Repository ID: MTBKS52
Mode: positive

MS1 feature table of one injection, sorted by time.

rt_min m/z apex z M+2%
15.03 767.390 2.2e1 - -
15.03 492.420 2.0e1 - -
15.03 969.481 1.9e1 - -
15.04 284.900 3.8e1 - -
15.04 590.515 3.2e1 - -
15.04 494.439 3.2e1 - -
15.04 550.481 3.1e1 - -
15.04 117.963 2.5e1 - -
15.04 154.966 1.7e1 - -
15.04 626.602 1.5e1 - -
15.04 507.440 1.5e1 - -
15.04 543.165 6.5e1 - -
15.04 467.244 6.2e1 - -
15.04 482.435 2.9e1 - -
15.04 518.438 2.6e1 - -
15.04 630.539 2.2e1 - -
15.04 589.501 1.9e1 - -
15.05 282.264 8.0e1 - -
15.05 245.873 4.3e1 - -
15.05 241.880 2.1e1 - -
15.05 539.492 2.1e1 - -
15.05 658.558 1.7e1 - -
15.05 101.968 1.2e1 - -
15.05 571.423 1.2e1 - -
15.06 140.997 7.9e1 - -
15.06 145.958 5.2e1 - -
15.06 534.470 3.4e1 - -
15.06 991.460 2.7e1 1 -
15.06 549.479 2.2e1 - -
15.06 574.485 2.2e1 - -
15.06 603.366 2.1e1 - -
15.06 643.111 1.8e1 - -
15.06 313.893 1.8e1 - -
15.06 584.179 1.6e1 - -
15.06 681.106 1.2e1 - -
15.07 165.991 4.3e1 - -
15.07 620.568 3.3e1 - -
15.07 526.486 2.8e1 - -
15.08 540.508 3.4e1 - -
15.08 110.022 2.4e1 - -
15.08 633.549 2.4e1 - -
15.08 577.509 2.1e1 - -
15.08 565.503 2.0e1 - -
15.08 558.469 1.9e1 - -
15.08 709.042 1.3e1 - -
15.09 114.019 2.8e1 - -
15.09 733.375 2.4e1 - -
15.09 113.968 1.8e1 - -
15.09 111.916 1.3e1 - -
15.09 578.518 4.7e1 1 -
15.09 552.514 4.5e1 - -
15.09 580.531 4.1e1 - -
15.09 604.543 2.8e1 - -
15.09 482.423 2.7e1 - -
15.09 682.080 1.9e1 - -
15.09 593.535 1.9e1 - -
15.09 666.628 1.7e1 - -
15.09 125.975 1.3e1 - -
15.09 246.875 1.2e1 - -
15.10 302.960 4.1e1 - -
15.10 582.542 2.8e1 - -
15.10 647.587 1.8e1 - -
15.10 631.544 1.8e1 - -
15.11 535.459 2.3e1 - -
15.11 561.479 2.0e1 - -
15.11 486.248 1.3e1 - -
15.12 543.175 5.1e1 - -
15.12 223.984 4.8e1 - -
15.12 146.982 1.5e1 - -
15.13 314.260 6.0e1 - -
15.13 566.518 3.7e1 - -
15.13 496.448 3.6e1 - -
15.13 539.157 2.7e1 - -
15.13 480.422 2.2e1 - -
15.13 539.500 1.9e1 - -
15.13 494.769 1.7e1 - -
15.13 569.543 1.7e1 - -
15.13 605.538 1.6e1 - -
15.13 679.621 1.6e1 - -
15.14 594.545 4.5e1 - -
15.14 560.474 4.3e1 - -
15.14 506.433 3.4e1 - -
15.14 484.458 2.0e1 - -
15.14 595.557 2.0e1 - -
15.14 454.411 1.6e1 - -
15.15 529.212 4.4e1 - -
15.15 165.988 4.1e1 - -
15.15 608.560 3.4e1 - -
15.15 546.461 3.3e1 - -
15.15 530.426 2.5e1 - -
15.15 586.487 2.5e1 - -
15.15 580.165 2.4e1 - -
15.15 702.625 1.5e1 - -
15.15 645.556 1.4e1 - -
15.15 102.511 1.3e1 - -
15.15 592.530 4.2e1 - -
15.15 622.557 3.3e1 - -
15.15 256.909 2.5e1 - -
15.15 687.069 1.2e1 - -
15.16 144.980 4.4e1 - -
15.16 101.512 4.2e1 - -
15.16 534.466 4.1e1 1 -
15.16 467.239 3.4e1 - -
15.16 636.584 3.1e1 - -
15.16 621.553 2.9e1 - -
15.16 581.551 2.3e1 - -
15.16 497.456 2.1e1 - -
15.16 302.889 1.6e1 - -
15.16 447.217 1.4e1 - -
15.16 154.970 1.4e1 - -
15.16 492.418 1.4e1 - -
15.17 568.535 3.2e1 - -
15.17 646.590 2.8e1 - -
15.17 111.279 1.9e1 - -
15.18 536.484 5.5e1 - -
15.18 471.304 4.7e1 - -
15.18 510.459 4.1e1 - -
15.18 114.017 3.5e1 - -
15.18 510.357 2.6e1 - -
15.18 313.885 1.9e1 - -
15.18 521.456 1.7e1 - -
15.18 618.387 1.4e1 - -
15.19 100.016 6.2e1 - -
15.19 548.473 5.2e1 - -
15.19 302.966 2.7e1 - -
15.19 577.499 2.1e1 - -
15.19 113.967 1.9e1 - -
15.19 495.431 1.3e1 - -
15.20 284.901 3.9e1 - -
15.20 567.531 2.3e1 - -
15.20 138.983 3.5e1 - -
15.20 453.755 3.5e1 - -
15.20 110.022 2.7e1 - -
15.20 623.567 1.9e1 - -
15.20 670.564 1.9e1 - -
15.20 101.970 1.8e1 - -
15.21 580.540 4.8e1 - -
15.21 589.516 2.0e1 - -
15.22 548.478 5.2e1 - -
15.22 565.506 2.8e1 - -
15.22 494.771 1.9e1 - -
15.22 547.481 1.3e1 - -
15.22 137.967 1.3e1 - -
15.23 145.956 5.6e1 - -
15.23 591.218 5.3e1 - -
15.23 590.520 4.3e1 - -
15.23 515.326 3.6e1 - -
15.23 628.525 3.1e1 - -
15.23 117.964 2.8e1 - -
15.23 369.290 1.3e1 - -
15.24 182.963 6.8e1 - -
15.24 829.429 5.8e1 - -
15.24 551.485 3.3e1 - -
15.24 674.590 3.0e1 - -
15.24 470.439 2.2e1 - -
15.24 659.562 2.2e1 - -
15.24 338.319 2.0e1 - -
15.24 597.556 1.9e1 - -
15.25 536.480 5.5e1 - -
15.25 144.986 4.7e1 - -
15.25 520.452 3.7e1 - -
15.25 638.612 3.2e1 - -
15.25 525.486 2.7e1 - -
15.25 633.392 2.0e1 - -
15.25 569.542 1.7e1 - -
15.25 687.604 1.3e1 - -
15.26 115.969 5.7e1 - -
15.26 578.524 4.6e1 - -
15.26 165.992 4.6e1 - -
15.26 574.490 3.4e1 - -
15.26 532.451 2.9e1 - -
15.26 592.217 2.1e1 - -
15.26 241.882 1.5e1 - -
15.26 142.991 4.6e1 - -
15.26 138.979 3.6e1 - -
15.26 553.508 2.7e1 - -
15.26 593.531 2.5e1 - -
15.26 146.981 2.4e1 - -
15.26 688.613 2.3e1 - -
15.27 589.201 5.4e1 - -
15.27 596.568 3.8e1 - -
15.27 610.584 3.7e1 - -
15.27 568.534 3.4e1 - -
15.27 537.479 2.8e1 - -
15.27 593.548 2.8e1 - -
15.27 600.505 2.7e1 - -
15.27 308.287 2.6e1 - -
15.27 103.961 1.9e1 - -
15.28 592.536 5.6e1 - -
15.28 622.581 3.8e1 - -
15.28 660.582 3.7e1 - -
15.28 551.492 3.0e1 - -
15.28 286.899 2.3e1 - -
15.28 692.614 2.3e1 - -
15.28 642.536 2.2e1 - -
15.28 428.279 1.4e1 - -
15.29 223.985 4.6e1 - -
15.29 482.440 3.4e1 - -
15.29 678.639 2.7e1 - -
15.29 156.991 2.0e1 - -
